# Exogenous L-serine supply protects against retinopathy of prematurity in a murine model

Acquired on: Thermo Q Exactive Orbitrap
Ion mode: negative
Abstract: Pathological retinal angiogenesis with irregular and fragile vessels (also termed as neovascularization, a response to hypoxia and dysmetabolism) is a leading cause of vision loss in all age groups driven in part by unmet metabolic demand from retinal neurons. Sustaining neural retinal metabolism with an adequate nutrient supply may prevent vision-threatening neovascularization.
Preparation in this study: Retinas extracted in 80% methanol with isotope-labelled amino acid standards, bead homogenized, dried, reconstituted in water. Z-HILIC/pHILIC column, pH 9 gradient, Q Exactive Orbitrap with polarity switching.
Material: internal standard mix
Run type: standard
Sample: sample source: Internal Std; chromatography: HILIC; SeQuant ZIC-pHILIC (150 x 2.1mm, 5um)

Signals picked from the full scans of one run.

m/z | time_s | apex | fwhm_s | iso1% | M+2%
258.110 | 314 | 1.0e4 | 24 | - | -
291.110 | 314 | 1.0e4 | 16 | - | -
88.500 | 314 | 8.2e3 | 5 | - | -
280.130 | 315 | 7.7e3 | 9 | - | -
72.992 | 317 | 1.7e4 | 26 | - | -
103.029 | 317 | 1.1e4 | 38 | - | -
91.012 | 317 | 7.7e3 | 31 | - | -
127.896 | 318 | 1.2e4 | 36 | - | -
129.032 | 318 | 9.7e3 | 14 | - | -
109.060 | 319 | 8.5e3 | 69 | - | -
119.039 | 319 | 7.7e3 | 18 | - | -
67.638 | 319 | 5.5e3 | 14 | - | -
134.058 | 321 | 3.3e4 | 22 | - | -
129.054 | 321 | 1.2e4 | 39 | - | -
211.080 | 321 | 8.6e3 | 12 | - | -
284.125 | 321 | 8.3e3 | 24 | - | -
116.958 | 321 | 7.2e3 | 11 | - | -
313.930 | 322 | 3.7e4 | 39 | - | -
159.885 | 322 | 3.3e4 | 7 | - | -
163.111 | 322 | 1.0e4 | 117 | - | -
153.029 | 322 | 9.0e3 | 32 | - | -
188.902 | 324 | 3.2e4 | 11 | - | -
210.924 | 325 | 2.6e4 | 7 | - | -
277.000 | 325 | 1.1e4 | 29 | - | -
243.898 | 325 | 1.0e4 | 10 | - | -
251.821 | 325 | 7.6e3 | 10 | - | -
152.918 | 326 | 2.5e4 | 13 | - | -
297.865 | 326 | 2.1e4 | 11 | - | -
231.942 | 326 | 1.9e4 | 12 | - | -
120.992 | 326 | 1.5e4 | 8 | - | -
302.917 | 326 | 1.4e4 | 11 | - | -
256.067 | 326 | 1.1e4 | 15 | - | -
293.099 | 326 | 1.1e4 | 12 | - | -
108.046 | 326 | 7.7e3 | 19 | - | -
339.926 | 328 | 1.9e4 | 16 | - | -
222.062 | 328 | 1.8e4 | 11 | - | -
162.938 | 328 | 1.4e4 | 13 | - | -
301.867 | 329 | 8.4e3 | 7 | - | -
210.924 | 330 | 3.0e4 | 12 | - | -
299.866 | 330 | 2.5e4 | 11 | - | -
161.912 | 330 | 2.5e4 | 12 | - | -
211.945 | 330 | 1.5e4 | 12 | - | -
295.866 | 330 | 1.5e4 | 8 | - | -
84.782 | 330 | 1.5e4 | 47 | - | -
298.867 | 330 | 1.2e4 | 9 | - | -
88.499 | 330 | 1.1e4 | 13 | - | -
316.920 | 330 | 9.3e3 | 11 | - | -
393.939 | 332 | 1.5e4 | 5 | - | -
296.867 | 332 | 1.3e4 | 8 | - | -
236.078 | 332 | 1.2e4 | 12 | - | -
226.091 | 332 | 1.1e4 | 31 | - | -
396.145 | 332 | 1.0e4 | 15 | - | -
236.952 | 332 | 9.5e3 | 21 | - | -
238.057 | 332 | 8.4e3 | 11 | - | -
226.557 | 332 | 8.0e3 | 9 | - | -
103.029 | 332 | 7.9e3 | 8 | - | -
78.362 | 332 | 7.6e3 | 12 | - | -
76.981 | 332 | 6.0e3 | 12 | - | -
231.087 | 332 | 5.4e3 | 12 | - | -
120.993 | 333 | 2.8e4 | 8 | - | -
107.015 | 333 | 2.5e4 | 20 | - | -
107.055 | 333 | 2.4e4 | 9 | - | -
169.054 | 333 | 2.3e4 | 15 | - | -
279.083 | 333 | 1.8e4 | 12 | - | -
94.996 | 333 | 1.7e4 | 13 | - | -
96.019 | 333 | 1.4e4 | 41 | - | -
226.057 | 333 | 1.3e4 | 16 | - | -
163.097 | 333 | 1.1e4 | 12 | - | -
69.925 | 333 | 1.1e4 | 21 | - | -
209.057 | 333 | 9.7e3 | 9 | - | -
240.072 | 333 | 9.7e3 | 13 | - | -
410.161 | 333 | 9.0e3 | 16 | - | -
258.098 | 333 | 7.8e3 | 18 | - | -
271.094 | 333 | 6.6e3 | 10 | - | -
97.003 | 334 | 7.7e3 | 17 | - | -
78.393 | 336 | 1.3e4 | 46 | - | -
222.000 | 336 | 1.2e4 | 69 | - | -
204.051 | 336 | 1.0e4 | 10 | - | -
126.055 | 336 | 9.0e3 | 20 | - | -
145.014 | 336 | 9.0e3 | 8 | - | -
245.078 | 336 | 8.4e3 | 9 | - | -
153.077 | 336 | 7.6e3 | 10 | - | -
211.061 | 336 | 7.1e3 | 10 | - | -
209.082 | 336 | 6.3e3 | 13 | - | -
257.934 | 337 | 1.3e4 | 8 | - | -
115.591 | 337 | 7.9e3 | 26 | - | -
87.044 | 338 | 2.0e4 | 26 | - | -
265.887 | 338 | 1.9e4 | 19 | - | -
151.983 | 338 | 1.6e4 | 17 | - | -
267.885 | 338 | 1.4e4 | 21 | - | -
176.954 | 338 | 1.3e4 | 19 | - | -
105.032 | 340 | 9.9e3 | 26 | - | -
111.038 | 340 | 8.3e3 | 11 | - | -
211.080 | 340 | 8.2e3 | 15 | - | -
314.929 | 340 | 8.0e3 | 11 | - | -
178.097 | 340 | 7.9e3 | 7 | - | -
279.699 | 340 | 7.2e3 | 41 | - | -
158.058 | 340 | 5.6e3 | 8 | - | -
134.058 | 341 | 3.0e4 | 12 | - | -
93.027 | 341 | 1.1e4 | 41 | - | -
276.099 | 341 | 8.7e3 | 18 | - | -
132.030 | 341 | 8.5e3 | 22 | - | -
462.363 | 341 | 7.4e3 | 9 | - | -
132.083 | 341 | 5.4e3 | 9 | - | -
125.053 | 342 | 7.5e3 | 20 | - | -
150.049 | 342 | 7.0e3 | 40 | - | -
84.783 | 343 | 9.1e3 | 16 | - | -
358.879 | 343 | 7.1e3 | 20 | - | -
168.080 | 343 | 7.0e3 | 9 | - | -
128.034 | 343 | 6.0e3 | 7 | - | -
277.999 | 345 | 9.2e3 | 16 | - | -
88.500 | 345 | 7.4e3 | 20 | - | -
89.023 | 345 | 7.1e3 | 16 | - | -
135.018 | 347 | 1.0e4 | 45 | - | -
232.119 | 347 | 7.8e3 | 30 | - | -
94.962 | 349 | 2.2e4 | 62 | - | -
103.039 | 349 | 1.6e4 | 40 | - | -
294.110 | 349 | 9.9e3 | 52 | - | -
110.071 | 349 | 9.5e3 | 106 | - | -
235.072 | 349 | 9.4e3 | 38 | - | -
227.034 | 349 | 7.4e3 | 9 | - | -
575.333 | 349 | 6.9e3 | 9 | - | -
293.126 | 349 | 5.6e3 | 8 | - | -
103.029 | 350 | 9.1e3 | 21 | - | -
86.032 | 350 | 8.7e3 | 16 | - | -
284.125 | 350 | 8.1e3 | 8 | - | -
188.020 | 350 | 7.5e3 | 16 | - | -
209.082 | 350 | 5.5e3 | 13 | - | -
258.110 | 351 | 7.5e3 | 11 | - | -
416.970 | 351 | 7.2e3 | 15 | - | -
132.031 | 351 | 7.1e3 | 21 | - | -
271.094 | 351 | 7.0e3 | 11 | - | -
243.005 | 353 | 1.2e4 | 21 | - | -
203.075 | 353 | 1.1e4 | 29 | - | -
267.232 | 353 | 1.0e4 | 76 | - | -
217.091 | 353 | 9.6e3 | 13 | - | -
194.972 | 353 | 7.9e3 | 8 | - | -
247.094 | 353 | 6.6e3 | 8 | - | -
135.030 | 354 | 3.6e4 | 21 | - | -
313.174 | 354 | 9.5e3 | 24 | - | -
82.048 | 354 | 8.5e3 | 8 | - | -
166.097 | 354 | 8.3e3 | 13 | - | -
231.087 | 354 | 8.1e3 | 15 | - | -
146.047 | 354 | 7.8e3 | 20 | - | -
213.096 | 354 | 7.5e3 | 12 | - | -
88.499 | 354 | 7.4e3 | 7 | - | -
236.093 | 354 | 6.9e3 | 15 | - | -
162.085 | 354 | 6.4e3 | 21 | - | -
192.096 | 354 | 6.3e3 | 8 | - | -
221.103 | 354 | 5.8e3 | 9 | - | -
134.058 | 355 | 2.2e4 | 13 | - | -
153.029 | 355 | 7.7e3 | 5 | - | -
83.043 | 355 | 7.3e3 | 18 | - | -
83.037 | 355 | 6.8e3 | 17 | - | -
178.097 | 357 | 7.8e3 | 8 | - | -
115.039 | 358 | 3.1e4 | 22 | - | -
183.010 | 358 | 9.0e3 | 15 | - | -
337.905 | 358 | 6.3e3 | 21 | - | -
129.091 | 361 | 8.0e3 | 16 | - | -
83.037 | 363 | 7.9e3 | 85 | - | -
111.038 | 363 | 7.2e3 | 18 | - | -
107.055 | 365 | 2.5e4 | 20 | - | -
94.996 | 365 | 2.3e4 | 20 | - | -
134.058 | 365 | 2.2e4 | 43 | - | -
85.039 | 365 | 9.3e3 | 24 | - | -
254.220 | 365 | 8.9e3 | 32 | - | -
94.003 | 365 | 8.4e3 | 23 | - | -
229.935 | 365 | 7.6e3 | 15 | - | -
220.146 | 365 | 7.5e3 | 21 | - | -
143.047 | 365 | 6.0e3 | 11 | - | -
173.008 | 366 | 1.1e4 | 16 | - | -
191.075 | 366 | 1.1e4 | 90 | - | -
161.054 | 366 | 8.0e3 | 15 | - | -
279.110 | 366 | 7.2e3 | 11 | - | -
102.008 | 366 | 7.1e3 | 15 | - | -
188.020 | 366 | 7.0e3 | 9 | - | -
255.306 | 366 | 6.1e3 | 9 | - | -
396.864 | 367 | 9.3e3 | 16 | - | -
101.005 | 367 | 6.2e3 | 12 | - | -
107.015 | 369 | 2.6e4 | 36 | - | -
353.214 | 369 | 9.1e3 | 17 | - | -
335.901 | 369 | 7.6e3 | 29 | - | -
276.099 | 369 | 6.8e3 | 15 | - | -
194.972 | 369 | 6.7e3 | 15 | - | -
129.054 | 369 | 5.5e3 | 13 | - | -
165.040 | 370 | 9.1e3 | 13 | - | -
126.066 | 370 | 6.7e3 | 53 | - | -
107.060 | 371 | 1.0e4 | 8 | - | -
83.010 | 371 | 8.2e3 | 79 | - | -
97.003 | 371 | 8.1e3 | 15 | - | -
281.114 | 371 | 7.8e3 | 26 | - | -
272.882 | 371 | 7.3e3 | 16 | - | -
78.362 | 371 | 6.6e3 | 38 | - | -
69.925 | 371 | 6.5e3 | 34 | - | -
99.924 | 371 | 6.0e3 | 11 | - | -
132.028 | 371 | 5.5e3 | 16 | - | -
304.927 | 371 | 5.4e3 | 12 | - | -
204.999 | 373 | 3.5e4 | 119 | - | -
121.028 | 373 | 1.4e4 | 42 | - | -
299.148 | 373 | 1.1e4 | 120 | - | -
